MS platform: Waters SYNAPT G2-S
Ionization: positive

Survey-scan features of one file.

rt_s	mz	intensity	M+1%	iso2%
353	935.413	1.4e4	80	-
353	891.916	1.3e4	-	-
353	935.363	1.2e4	92	-
353	1099.663	9.0e3	-	-
353	1045.852	8.9e3	-	-
353	891.010	7.2e3	-	-
353	990.910	7.0e3	-	-
353	1177.142	7.0e3	-	-
353	1176.704	6.5e3	-	-
353	1178.392	6.4e3	-	-
354	1101.662	7.9e4	-	-
354	1039.457	5.8e4	-	-
354	1100.777	5.2e4	-	-
354	985.857	4.8e4	-	-
354	1039.346	4.7e4	-	-
354	1039.680	4.1e4	-	-
354	1100.837	4.0e4	-	-
354	984.907	3.7e4	-	-
354	984.799	3.6e4	-	-
354	1100.308	3.5e4	-	-
354	936.513	3.2e4	-	-
354	985.012	2.9e4	-	-
354	1101.014	2.9e4	90	-
354	1100.955	2.6e4	-	-
354	1169.702	2.3e4	-	-
354	1169.764	2.1e4	-	-
354	986.169	1.1e4	-	-
354	892.061	9.2e3	-	-
354	891.108	8.9e3	-	-
354	1041.067	6.8e3	-	-
355	1170.828	2.0e4	-	-
355	1102.134	1.5e4	-	-
355	936.763	1.4e4	-	-
355	1111.840	7.7e3	-	-
355	1110.958	7.2e3	-	-
357	985.960	4.0e4	-	-
357	986.013	3.4e4	-	-
358	1040.291	2.0e5	-	-
358	1101.773	1.8e5	-	-
358	1101.545	1.2e5	-	-
358	1170.638	1.2e5	-	-
358	1040.512	1.2e5	-	-
358	985.489	1.1e5	-	-
358	985.751	1.1e5	-	-
358	1101.718	1.1e5	-	-
358	1040.622	1.1e5	-	-
358	985.697	9.9e4	-	-
358	1100.541	9.9e4	-	-
358	1169.323	9.3e4	-	-
358	1040.570	8.6e4	29	-
358	1100.717	8.5e4	-	-
358	1101.137	8.3e4	171	-
358	1039.512	8.3e4	-	-
358	1100.896	7.8e4	74	-
358	1100.657	7.8e4	-	-
358	1100.599	7.4e4	-	-
358	984.857	7.1e4	-	-
358	1039.729	6.7e4	-	-
358	1039.850	6.4e4	178	-
358	1039.289	5.7e4	178	-
358	1039.234	5.4e4	154	-
358	1039.791	5.2e4	-	-
358	985.064	4.8e4	-	-
358	936.213	4.3e4	-	-
358	1037.292	3.7e4	-	-
358	1107.423	3.6e4	-	-
358	1168.452	3.0e4	180	-
358	1038.392	2.8e4	-	-
359	1101.605	2.1e5	-	-
359	1170.260	1.5e5	-	-
359	1040.738	1.4e5	-	-
359	1040.680	1.0e5	-	-
359	1100.420	9.5e4	-	-
359	1101.837	9.4e4	-	-
359	985.642	9.4e4	-	-
359	1100.481	9.3e4	-	-
359	1040.457	9.2e4	-	-
359	1169.514	8.3e4	133	-
359	1169.388	7.5e4	88	-
359	1101.958	6.7e4	-	-
359	984.489	6.4e4	-	-
359	1037.123	5.1e4	-	-
359	985.907	4.6e4	-	-
359	1177.022	3.4e4	-	-
359	1098.192	3.3e4	-	-
359	1166.702	2.9e4	-	-
359	1047.681	2.7e4	-	-
359	1180.269	1.6e4	-	-
360	1170.573	9.9e4	-	-
360	1170.701	7.7e4	-	-
360	1169.072	6.2e4	113	-
360	1169.824	4.7e4	-	-
360	1166.015	4.4e4	-	-
360	1166.879	2.8e4	-	-
360	1181.334	2.3e4	-	-
360	1168.387	2.2e4	-	-
360	1106.302	1.9e4	-	-
361	1169.138	6.9e4	92	-
361	1112.548	4.0e4	-	-
363	1182.019	6.7e4	-	-
